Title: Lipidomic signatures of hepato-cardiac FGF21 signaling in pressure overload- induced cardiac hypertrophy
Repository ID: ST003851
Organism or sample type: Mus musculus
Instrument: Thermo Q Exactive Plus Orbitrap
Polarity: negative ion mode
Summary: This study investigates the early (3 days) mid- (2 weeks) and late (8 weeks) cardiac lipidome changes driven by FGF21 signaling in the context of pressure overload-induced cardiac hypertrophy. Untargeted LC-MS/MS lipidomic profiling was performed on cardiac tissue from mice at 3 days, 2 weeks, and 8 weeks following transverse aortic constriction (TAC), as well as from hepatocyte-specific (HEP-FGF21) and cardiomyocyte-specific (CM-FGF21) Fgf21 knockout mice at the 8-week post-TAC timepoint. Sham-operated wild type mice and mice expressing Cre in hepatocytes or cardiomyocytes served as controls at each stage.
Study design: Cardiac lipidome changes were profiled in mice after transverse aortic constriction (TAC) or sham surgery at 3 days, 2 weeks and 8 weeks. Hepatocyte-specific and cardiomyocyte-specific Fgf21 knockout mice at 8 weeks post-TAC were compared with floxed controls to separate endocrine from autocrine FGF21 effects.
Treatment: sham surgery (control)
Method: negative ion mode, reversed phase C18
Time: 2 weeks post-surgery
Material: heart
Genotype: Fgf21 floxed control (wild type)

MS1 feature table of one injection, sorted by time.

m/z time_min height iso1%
568.4949 7.90 2.1e5 40
815.5040 7.90 1.1e5 -
889.4051 7.90 1.1e5 -
886.4056 7.90 1.0e5 78
865.4124 7.90 7.1e4 -
645.0555 7.90 6.3e4 -
745.8444 7.91 1.1e5 -
217.0087 7.91 8.5e4 -
647.0528 7.91 7.1e4 -
876.5763 7.91 6.5e4 -
377.0247 7.91 6.2e4 -
820.5505 7.92 1.5e5 -
747.1801 7.92 8.7e4 -
230.9878 7.92 7.6e4 -
659.0361 7.92 6.5e4 -
814.5010 7.94 2.3e5 -
892.4051 7.94 1.5e5 67
890.4041 7.95 1.3e5 85
627.0288 7.95 9.6e4 -
567.0283 7.95 8.3e4 -
876.4704 7.95 6.8e4 -
317.0025 7.95 6.2e4 -
311.1692 7.97 1.3e5 -
212.9973 7.97 9.4e4 -
497.0248 7.97 8.9e4 -
527.0348 7.97 7.9e4 -
299.0151 7.97 7.9e4 -
663.0487 7.97 6.7e4 -
419.0328 7.99 8.8e4 -
317.0066 7.99 7.6e4 -
413.0258 7.99 7.3e4 -
435.0276 7.99 7.2e4 -
187.9408 7.99 6.4e4 -
1488.0435 8.00 1.1e5 65
821.5541 8.00 8.3e4 -
281.0055 8.00 7.7e4 -
513.0194 8.00 7.1e4 -
839.5909 8.01 1.1e5 -
320.9982 8.01 6.2e4 -
889.4534 8.03 1.2e5 -
230.9880 8.03 8.6e4 -
641.0444 8.03 6.9e4 -
505.0119 8.03 6.7e4 -
924.4532 8.04 7.6e4 -
267.0099 8.04 6.7e4 -
301.0112 8.04 6.4e4 -
842.4547 8.05 7.4e4 -
298.9962 8.05 7.3e4 -
925.4532 8.06 2.1e5 54
712.4836 8.06 8.5e4 56
477.0381 8.06 8.4e4 -
559.0412 8.06 7.1e4 -
164.9957 8.06 6.6e4 -
669.0396 8.06 6.5e4 -
671.0357 8.06 6.3e4 -
224.9980 8.06 6.3e4 -
503.0159 8.06 6.2e4 -
871.5713 8.07 1.5e5 59
473.2830 8.07 1.1e5 -
257.0051 8.07 7.3e4 -
399.0104 8.07 7.2e4 -
415.0021 8.07 6.8e4 -
169.0858 8.07 6.2e4 -
598.5059 8.08 9.4e4 51
565.0489 8.08 8.4e4 -
367.0040 8.08 7.9e4 -
182.9864 8.08 7.1e4 -
185.0021 8.08 7.0e4 -
597.0556 8.08 6.9e4 -
331.0227 8.08 6.9e4 -
691.0418 8.08 6.5e4 -
336.9935 8.08 6.4e4 -
849.5851 8.09 1.4e5 -
207.0042 8.09 7.7e4 -
557.0255 8.09 7.5e4 -
916.4207 8.09 7.3e4 71
531.0103 8.09 7.0e4 -
475.0222 8.09 6.9e4 -
539.0349 8.09 6.8e4 -
180.9907 8.09 6.6e4 -
379.0042 8.09 6.3e4 -
808.5505 8.10 1.5e5 73
297.1532 8.10 7.4e4 -
617.0256 8.10 7.3e4 -
381.0197 8.10 7.1e4 -
445.0120 8.10 6.6e4 -
363.0294 8.10 6.3e4 -
870.4606 8.11 3.0e5 54
563.0160 8.11 7.5e4 -
435.0079 8.11 7.4e4 -
507.0285 8.11 6.5e4 -
924.4713 8.12 1.1e5 -
381.0000 8.12 6.7e4 -
723.0483 8.12 6.5e4 -
918.4208 8.13 8.4e4 -
595.0227 8.13 7.9e4 -
171.0188 8.13 7.7e4 -
571.0410 8.13 6.4e4 -
629.0256 8.14 9.3e4 -
245.0040 8.14 7.8e4 -
240.9906 8.14 6.3e4 -
220.8867 8.15 1.8e5 -
222.8838 8.15 1.5e5 -
157.8996 8.15 9.1e4 -
161.9124 8.15 8.2e4 -
187.1060 8.15 7.3e4 -
299.0161 8.15 7.2e4 -
913.4274 8.15 6.2e4 -
840.5169 8.16 1.8e5 -
776.5409 8.16 1.4e5 -
195.0064 8.16 7.2e4 -
902.4646 8.16 7.1e4 -
573.0373 8.16 6.7e4 -
651.0487 8.16 6.3e4 -
353.0248 8.18 8.2e4 -
593.0439 8.18 6.5e4 -
902.4872 8.18 6.3e4 -
481.3328 8.19 7.3e4 -
256.9064 8.19 7.2e4 -
841.5204 8.20 1.1e5 -
734.5145 8.20 8.1e4 -
633.0375 8.20 6.7e4 -
1069.3895 8.20 6.6e4 -
867.5964 8.21 2.0e5 -
911.4297 8.21 1.5e5 51
1070.3882 8.21 7.6e4 85
481.0131 8.22 7.9e4 -
531.0270 8.22 7.5e4 -
159.9775 8.25 1.8e5 -
259.9010 8.27 1.4e5 -
863.6015 8.27 1.3e5 -
202.8564 8.27 1.2e5 -
293.1762 8.27 9.6e4 -
276.9916 8.27 7.0e4 -
513.0190 8.27 6.3e4 -
868.5991 8.27 6.2e4 -
826.5623 8.28 1.5e5 -
848.4555 8.28 1.3e5 53
224.9952 8.28 6.8e4 -
763.5981 8.28 6.2e4 -
245.0041 8.29 7.5e4 -
403.0217 8.29 6.5e4 -
767.5332 8.30 7.9e4 -
413.0260 8.30 6.9e4 -
897.4597 8.31 2.3e5 55
341.0044 8.31 1.3e5 -
413.0060 8.31 7.3e4 -
762.5381 8.32 2.1e5 33
198.8635 8.32 2.0e5 -
1208.7739 8.32 1.2e5 -
192.9884 8.32 9.9e4 -
752.5249 8.32 8.6e4 -
391.0024 8.32 8.3e4 -
287.9039 8.32 8.3e4 -
240.9904 8.32 6.8e4 -
377.0050 8.32 6.3e4 -
230.9882 8.33 8.2e4 -
864.4501 8.33 8.0e4 -
896.4621 8.33 6.5e4 -
295.0014 8.33 6.5e4 -
277.0108 8.33 6.3e4 -
212.9102 8.34 2.7e5 -
160.9726 8.34 1.7e5 -
199.8503 8.35 1.4e5 -
1207.7702 8.35 1.4e5 -
301.9560 8.35 1.1e5 -
245.0041 8.35 8.3e4 -
339.0087 8.36 9.5e4 -
875.5666 8.36 8.1e4 -
763.5701 8.36 7.3e4 -
220.9837 8.36 6.6e4 -
284.9970 8.36 6.5e4 -
291.0075 8.37 1.4e5 -
287.0125 8.37 7.1e4 -
208.9836 8.37 6.2e4 -
215.8453 8.38 2.0e5 -
321.0183 8.38 7.1e4 -
248.9991 8.38 6.7e4 -
912.4559 8.38 6.6e4 -
264.9910 8.38 6.3e4 -
913.4542 8.40 1.8e5 62
767.5459 8.40 1.2e5 -
332.8274 8.40 1.0e5 -
363.0095 8.40 7.2e4 -
481.0302 8.40 6.4e4 -
359.8464 8.41 6.9e4 -
485.0247 8.41 6.4e4 -
341.8580 8.42 2.0e5 -
762.5662 8.42 1.5e5 -
353.0049 8.42 7.8e4 -
154.9913 8.42 7.4e4 -
307.0025 8.42 6.4e4 -
343.8535 8.43 8.9e4 -
335.0141 8.43 7.6e4 -
230.9881 8.43 7.5e4 -
314.8610 8.43 7.3e4 -
776.5517 8.44 1.6e5 -
267.0065 8.44 8.6e4 -
202.9929 8.45 9.9e4 -
205.0086 8.45 7.7e4 -
397.0113 8.45 6.8e4 -
367.0204 8.45 6.6e4 -
565.0122 8.45 6.2e4 -
356.9995 8.46 1.1e5 -
194.9878 8.46 7.7e4 -
423.0080 8.48 9.0e4 -
223.0194 8.48 6.8e4 -
255.0061 8.48 6.5e4 -
188.9971 8.49 1.4e5 -
337.0299 8.49 1.1e5 -
162.9976 8.49 9.5e4 -
212.9973 8.49 8.5e4 -
368.9998 8.49 7.9e4 -
397.0310 8.49 7.8e4 -
301.0119 8.49 7.7e4 -
236.9954 8.49 7.1e4 -
297.1628 8.49 7.0e4 -
563.0336 8.49 6.5e4 -
913.5818 8.50 1.2e5 -
305.0232 8.50 1.0e5 -
308.9981 8.50 9.7e4 -
340.8602 8.50 9.5e4 -
230.9876 8.50 9.2e4 -
176.9970 8.50 8.1e4 -
255.0261 8.50 7.4e4 -
303.0075 8.50 7.1e4 -
332.9987 8.50 6.9e4 -
395.0154 8.50 6.9e4 -
581.0241 8.50 6.8e4 -
216.9923 8.50 6.5e4 -
473.0050 8.50 6.5e4 -
224.9979 8.50 6.4e4 -
707.0535 8.50 6.4e4 -
1026.5236 8.51 2.1e5 -
487.0206 8.51 9.5e4 -
842.5918 8.51 9.1e4 68
445.0122 8.51 8.5e4 -
451.0391 8.51 8.4e4 -
429.0176 8.51 6.4e4 -
525.0559 8.51 6.3e4 -
475.0218 8.51 6.3e4 -
389.0062 8.51 6.2e4 -
871.4457 8.52 2.9e5 56
509.0244 8.52 7.1e4 -
365.0247 8.53 8.8e4 -
683.0348 8.53 7.7e4 -
429.0370 8.53 7.2e4 -
190.9928 8.53 6.3e4 -
393.0196 8.53 6.2e4 -
381.0200 8.53 6.2e4 -
887.5656 8.54 1.1e5 -
864.6129 8.54 9.8e4 73
575.0529 8.54 9.2e4 -
198.9408 8.54 9.0e4 -
467.0340 8.54 6.8e4 -
363.0095 8.54 6.8e4 -
204.9395 8.55 1.6e5 -
511.0400 8.55 9.3e4 -
531.0268 8.55 8.7e4 -
289.0118 8.55 8.0e4 -
647.0529 8.55 8.0e4 -
269.0021 8.55 7.5e4 -
541.0312 8.55 7.3e4 -
665.0439 8.55 6.3e4 -
820.5745 8.56 2.2e5 -
178.9766 8.56 9.8e4 -
164.8942 8.56 9.7e4 -
515.0152 8.56 7.7e4 -
183.0064 8.56 7.1e4 -
483.0457 8.56 7.0e4 -
281.0057 8.56 6.9e4 -
585.0191 8.56 6.3e4 -
201.9399 8.57 1.1e5 -
194.9233 8.57 9.6e4 -
202.9388 8.57 9.6e4 -
206.9416 8.57 9.2e4 -
533.0428 8.57 8.1e4 -
523.0403 8.57 7.6e4 -
286.9960 8.57 7.3e4 -
230.9879 8.57 7.2e4 -
559.0217 8.57 6.7e4 -
888.5697 8.57 6.5e4 -
672.4988 8.57 6.3e4 -
159.8925 8.59 1.6e5 -
675.0471 8.59 7.7e4 -
315.0078 8.59 7.5e4 -
188.8865 8.59 6.9e4 -
789.0547 8.59 6.6e4 -
822.4397 8.60 2.2e5 -
715.5652 8.60 1.6e5 -
156.8935 8.60 1.4e5 -
190.8873 8.60 9.3e4 -
359.0143 8.60 6.9e4 -
295.0016 8.60 6.7e4 -
932.5432 8.61 1.8e5 -
477.0371 8.61 6.9e4 -
329.0045 8.61 6.6e4 -
445.0321 8.61 6.3e4 -
870.4469 8.62 2.6e5 -
162.8922 8.62 2.2e5 -
895.5822 8.62 1.5e5 83
180.9723 8.62 9.9e4 -
161.8928 8.62 8.8e4 -
545.0423 8.62 7.0e4 -
517.0310 8.62 6.9e4 -
778.6059 8.63 1.5e5 -
160.8914 8.63 1.3e5 -
877.7423 8.63 1.1e5 -
427.0214 8.63 9.0e4 -
583.0398 8.63 8.8e4 -
211.0180 8.63 7.3e4 -
933.5457 8.64 1.3e5 -
816.5557 8.64 1.1e5 -
171.0062 8.64 8.0e4 -
575.0156 8.65 7.6e4 -
823.4417 8.66 1.3e5 -
206.9719 8.66 1.2e5 -
421.0123 8.66 9.7e4 -
218.9877 8.66 9.3e4 -
533.0427 8.66 8.5e4 -
230.9878 8.66 8.0e4 -
203.9401 8.66 7.4e4 -
569.0243 8.66 7.3e4 -
597.0188 8.66 6.6e4 -
946.5806 8.67 1.5e5 59
301.0118 8.69 9.5e4 -
212.9972 8.70 1.1e5 -
1029.5262 8.70 1.1e5 -
621.0382 8.70 7.6e4 -
158.8918 8.70 7.0e4 -
645.0372 8.70 6.9e4 -
517.0117 8.70 6.7e4 -
653.0441 8.70 6.6e4 -
673.0511 8.70 6.2e4 -
204.9886 8.71 7.5e4 -
643.0408 8.71 6.9e4 -
543.0279 8.71 6.5e4 -
906.6144 8.72 1.7e5 -
356.9996 8.72 9.6e4 -
272.9981 8.72 7.1e4 -
187.0965 8.72 7.0e4 -
230.9870 8.72 6.5e4 -
896.4601 8.73 1.6e5 -
202.9388 8.73 1.0e5 -
543.0467 8.73 9.5e4 -
397.0113 8.73 7.4e4 -
182.9864 8.73 7.4e4 -
381.0197 8.73 6.9e4 -
216.9923 8.73 6.7e4 -
571.0411 8.73 6.5e4 -
669.0386 8.73 6.3e4 -
297.0170 8.73 6.2e4 -
762.5361 8.74 1.7e5 -
451.0392 8.74 1.2e5 -
718.5261 8.74 1.0e5 -
445.0120 8.74 8.9e4 -
245.0037 8.74 8.8e4 -
601.0306 8.74 8.4e4 -
367.0204 8.74 7.9e4 -
793.5494 8.74 7.6e4 -
411.0467 8.74 7.3e4 -
173.0021 8.74 7.2e4 -
899.4614 8.74 6.9e4 -
493.0498 8.74 6.7e4 -
533.0059 8.74 6.3e4 -
848.4546 8.75 2.9e5 47
321.0181 8.75 8.6e4 -
315.0279 8.75 7.3e4 -
449.0239 8.75 7.2e4 -
399.0269 8.75 6.4e4 -
180.9907 8.75 6.3e4 -
274.9959 8.76 7.4e4 -
527.0347 8.76 7.3e4 -
345.0183 8.76 7.0e4 -
553.0129 8.76 6.9e4 -
767.5438 8.78 1.7e5 -
501.0363 8.78 1.2e5 -
152.9957 8.78 1.1e5 -
217.0087 8.78 9.5e4 -
589.0318 8.78 7.8e4 -
475.0222 8.78 7.2e4 -
387.0268 8.79 1.2e5 -
176.9970 8.79 1.0e5 -
431.0159 8.79 8.1e4 -
403.0218 8.79 7.4e4 -
597.0552 8.79 6.5e4 -
836.5816 8.80 2.2e5 48
718.5409 8.80 1.8e5 49
469.0296 8.80 1.3e5 -
892.5387 8.80 1.3e5 -
401.0425 8.80 8.4e4 -
307.0022 8.80 8.0e4 -
1482.0901 8.80 8.0e4 -
621.0382 8.80 7.5e4 -
549.0377 8.80 7.1e4 -
619.0215 8.80 7.0e4 -
846.5481 8.81 7.9e4 -
295.0013 8.81 7.7e4 -
633.0370 8.81 6.5e4 -
323.0138 8.82 1.5e5 -
